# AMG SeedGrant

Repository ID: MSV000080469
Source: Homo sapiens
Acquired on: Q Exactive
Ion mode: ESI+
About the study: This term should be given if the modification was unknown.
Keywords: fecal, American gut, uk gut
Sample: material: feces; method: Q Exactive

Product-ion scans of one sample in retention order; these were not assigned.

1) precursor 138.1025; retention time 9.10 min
dominant: 97.076 121.076 138.102. intermediate: 80.050 83.061 95.061 96.056 111.092. minor: 81.045 82.053 82.066 84.056 84.081 94.066 96.081 97.040 98.084 109.076 110.071 111.056.

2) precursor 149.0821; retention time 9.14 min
dominant: 108.068 122.071 149.082. intermediate: 81.045 85.040 107.061 108.056 121.029 140.082. minor: 95.061 109.064 109.076 132.055.

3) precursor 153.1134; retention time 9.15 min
dominant: 111.092 112.087 136.087 153.113. intermediate: 85.077 95.061 110.072 111.080. minor: 109.076 126.102.

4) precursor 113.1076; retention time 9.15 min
dominant: 83.061 96.081 113.107. intermediate: 86.061 95.061. minor: 79.055 81.058 82.066 84.081 85.077 86.080 90.001 94.066 96.045.

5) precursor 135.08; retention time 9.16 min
dominant: 93.045 94.053 135.079. intermediate: 84.032. minor: 83.025 95.061 108.068.

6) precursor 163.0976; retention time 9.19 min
dominant: 81.045 82.053 122.071 123.079 136.087 163.098. intermediate: 95.061 140.082 146.071. minor: 83.061 96.069 97.076 98.072 105.045 107.061 108.056 109.076 110.071 120.056 121.076.

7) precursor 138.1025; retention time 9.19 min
dominant: 97.076 121.076 138.102. intermediate: 80.050 83.061 95.061 96.056 111.092. minor: 81.045 81.058 82.053 82.066 84.056 84.081 85.076 94.066 96.069 96.081 97.040 98.084 109.076 110.071 111.055 128.951.

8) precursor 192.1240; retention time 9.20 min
dominant: 110.072 151.098 175.098 192.124. intermediate: 109.076 111.079 112.087 124.087 134.071 149.082 150.102 152.105. minor: 81.045 83.061 84.056 85.077 93.045 95.061 97.064 97.077 98.072 107.061 108.056 122.071 123.092 125.082 133.076 136.087 137.082 138.102 148.087 150.077 150.090 163.098 164.094 165.113.

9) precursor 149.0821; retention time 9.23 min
dominant: 108.069 122.071 149.082. intermediate: 81.045 85.040 107.061 108.057 121.029 140.082. minor: 95.061 109.064 109.076 132.056.

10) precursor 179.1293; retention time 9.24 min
dominant: 97.040 137.082 179.129. intermediate: 95.061 97.076 110.072 136.087 138.102 162.102. minor: 83.061 96.056 109.076 111.092 112.087 120.056 121.076 124.087 137.107 138.066 139.110 152.118 161.082.

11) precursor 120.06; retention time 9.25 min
dominant: 79.030 93.045. intermediate: 80.037.

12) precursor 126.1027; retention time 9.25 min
dominant: 85.077 109.076 126.103. intermediate: 82.066 83.061 84.081 86.084 99.092. minor: 81.045 84.056 96.081 97.076 98.072 111.079 112.063.

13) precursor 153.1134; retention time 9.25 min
dominant: 111.092 112.087 136.087 153.113. intermediate: 85.077 95.061 110.072 111.080. minor: 109.076 111.068 126.103.

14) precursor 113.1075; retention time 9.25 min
dominant: 83.061 96.081 113.108. minor: 79.055 81.058 82.066 84.081 85.077 86.060 86.080 94.066 95.061 96.045.

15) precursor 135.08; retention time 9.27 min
dominant: 93.045 94.053 135.079. intermediate: 84.032. minor: 83.024 95.061 108.069.

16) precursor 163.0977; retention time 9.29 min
dominant: 81.045 82.053 122.071 123.079 136.087 163.098. intermediate: 95.061 121.076 140.082 146.071. minor: 83.061 97.076 98.072 108.056 109.076 110.072 119.060 120.056.

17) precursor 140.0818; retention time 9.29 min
dominant: 98.072 99.056 122.071 123.092 140.082. intermediate: 82.066 97.076 99.092 111.092 116.972 123.055. minor: 81.021 81.045 83.061 84.045 85.076 86.084 95.061 96.081 98.097 100.063 100.100 112.087 113.107.

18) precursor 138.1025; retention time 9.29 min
dominant: 97.076 121.076 138.102. intermediate: 80.050 83.061 94.066 95.061 96.056 111.092. minor: 81.045 81.058 82.053 82.066 84.056 84.081 85.076 96.069 96.081 97.040 98.048 98.084 109.076 110.072 111.056.

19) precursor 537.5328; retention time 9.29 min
dominant: 281.295 282.279 299.305 537.535. minor: 519.522.

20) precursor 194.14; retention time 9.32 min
dominant: 111.092 112.087 136.087 151.098 153.113 177.113 194.140. intermediate: 83.061 85.077 97.076 109.076 110.071 126.103 152.093 152.118 167.129. minor: 84.056 84.081 95.061 98.072 111.067 124.087 125.082 135.066 135.091 137.083 138.102 139.098 148.087 150.102 152.082 153.077 154.121 176.093 177.137.

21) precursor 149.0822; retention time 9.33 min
dominant: 108.068 122.071 149.082. intermediate: 81.045 107.061 108.057 121.028 140.082. minor: 83.061 85.040 95.061 109.076 132.056.

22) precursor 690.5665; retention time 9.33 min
dominant: 299.258 355.263 357.279. intermediate: 117.091 156.102 309.256 373.273 655.529. minor: 245.226 263.237 281.247 337.252 339.268 637.516.

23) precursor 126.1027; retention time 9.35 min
dominant: 85.077 109.076 126.103. intermediate: 82.066 83.061 84.081 86.084 99.092. minor: 80.050 81.045 84.056 84.069 96.081 97.076 98.072 111.079 112.063.

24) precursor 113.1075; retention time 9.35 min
dominant: 83.061 96.081 113.108. intermediate: 95.061. minor: 79.055 81.058 82.066 84.081 85.076 86.061 96.045.

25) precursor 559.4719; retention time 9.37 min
dominant: 559.469. intermediate: 95.086 523.449 541.459. minor: 81.070 83.086 97.102 109.101 121.102 123.117 133.101 135.117 149.133 159.117 163.147 175.148 233.226 279.231 301.253 319.262 333.281 371.336 375.326 377.100 403.356 417.374 425.343 447.348 461.367 475.378 489.394 496.113.

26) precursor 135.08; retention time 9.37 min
dominant: 93.045 94.053 135.079. intermediate: 84.032. minor: 81.045 95.061 108.056 108.069.

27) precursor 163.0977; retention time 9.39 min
dominant: 81.045 82.053 122.071 123.079 136.087 163.098. intermediate: 95.061 140.082 146.071. minor: 83.061 97.076 98.072 108.056 121.076.

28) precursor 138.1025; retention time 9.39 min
dominant: 97.076 121.076 138.102. intermediate: 80.050 83.061 95.061 97.040 111.092. minor: 81.045 81.058 82.053 82.066 84.056 84.081 94.066 96.056 96.069 96.081 98.084 109.076 110.071 111.056.

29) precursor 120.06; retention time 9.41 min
dominant: 79.030 93.045. intermediate: 80.038.

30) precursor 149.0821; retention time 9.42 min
dominant: 108.068 122.071 149.082. intermediate: 81.045 85.040 107.061 108.057 121.028 140.081. minor: 83.061 95.061 109.076 132.056.

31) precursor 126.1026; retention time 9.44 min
dominant: 85.077 109.076 126.103. intermediate: 82.066 84.081 86.084 99.092. minor: 81.045 83.061 84.056 85.040 96.081 97.076 98.071 111.079.

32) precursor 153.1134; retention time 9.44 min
dominant: 111.092 112.087 136.087 153.113. intermediate: 85.077 95.061 110.072 111.080. minor: 109.076.

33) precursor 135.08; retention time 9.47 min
dominant: 93.045 94.053 135.079. intermediate: 84.032. minor: 83.024 95.061 108.056 108.069.

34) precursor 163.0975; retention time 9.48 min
dominant: 81.045 82.053 122.071 123.079 136.087 163.098. intermediate: 95.061 140.082 146.071. minor: 83.061 96.069 97.076 98.072 99.056 105.045 107.061 108.056 109.076 110.072 119.060 120.055 121.076.

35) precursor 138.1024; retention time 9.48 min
dominant: 97.076 121.076 138.102. intermediate: 80.050 83.061 95.061 111.092. minor: 81.045 81.058 82.053 82.066 84.056 84.081 94.065 96.056 96.081 97.040 98.048 98.084 109.076 110.071 111.056.

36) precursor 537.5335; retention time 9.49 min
dominant: 281.295 282.279 299.305 537.535. minor: 519.527.

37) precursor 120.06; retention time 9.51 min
dominant: 79.030 93.045. intermediate: 80.037.

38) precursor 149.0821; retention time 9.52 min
dominant: 108.068 122.071 149.082. intermediate: 81.045 85.040 107.061 108.057 109.077 121.029 140.081. minor: 83.061 95.061.

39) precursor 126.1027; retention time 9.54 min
dominant: 85.077 109.076 126.103. intermediate: 82.066 84.081 86.084 99.092. minor: 81.045 83.061 84.056 85.040 96.081 97.077 98.072 111.056 111.080 112.063.

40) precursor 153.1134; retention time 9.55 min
dominant: 111.092 112.087 136.087 153.113. intermediate: 85.077 95.061 110.072 111.080. minor: 109.076 126.102.
